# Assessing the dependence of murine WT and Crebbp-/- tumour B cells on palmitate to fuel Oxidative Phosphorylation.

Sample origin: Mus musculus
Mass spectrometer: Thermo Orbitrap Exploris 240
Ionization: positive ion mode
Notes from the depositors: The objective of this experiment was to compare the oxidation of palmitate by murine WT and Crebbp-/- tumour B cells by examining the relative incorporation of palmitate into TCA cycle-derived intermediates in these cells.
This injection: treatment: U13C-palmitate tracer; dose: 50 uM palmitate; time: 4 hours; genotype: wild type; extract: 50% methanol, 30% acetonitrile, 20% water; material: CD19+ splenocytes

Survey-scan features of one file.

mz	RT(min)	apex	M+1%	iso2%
514.312	4.65	9.2e4	-	-
150.128	4.66	5.1e5	-	-
370.234	4.68	1.4e5	27	-
242.223	4.68	6.8e4	-	-
253.216	4.68	5.2e4	-	-
209.128	4.68	4.4e4	-	-
164.092	4.69	4.3e4	-	-
118.089	4.71	5.9e4	-	-
570.458	4.71	4.4e4	-	-
86.097	4.72	5.1e5	-	-
164.143	4.74	7.1e5	-	-
137.046	4.76	8.0e4	-	-
452.395	4.76	5.8e4	-	-
85.076	4.77	9.7e5	-	-
101.071	4.77	1.8e5	-	-
269.088	4.77	9.8e4	-	-
95.061	4.79	7.3e5	-	-
291.070	4.79	6.6e4	-	-
194.085	4.80	7.1e5	-	-
164.143	4.80	6.6e5	-	-
215.094	4.80	1.2e5	-	-
98.071	4.82	7.1e5	-	-
124.087	4.82	2.6e5	-	-
117.139	4.87	7.0e4	-	-
151.062	4.87	5.3e4	-	-
175.071	4.87	4.4e4	-	-
104.053	4.90	5.2e4	-	-
103.087	4.91	8.1e5	-	-
98.071	4.91	3.3e5	-	-
133.032	4.91	1.0e5	-	-
150.058	4.93	8.7e5	-	-
172.072	4.94	1.1e5	-	-
152.054	4.94	5.1e4	-	-
253.166	4.94	5.0e4	-	-
95.061	4.96	7.5e5	-	-
252.163	5.01	6.6e5	-	-
212.089	5.02	2.4e5	-	-
244.133	5.02	4.3e4	-	-
250.156	5.05	2.5e5	15	-
98.071	5.07	5.0e5	-	-
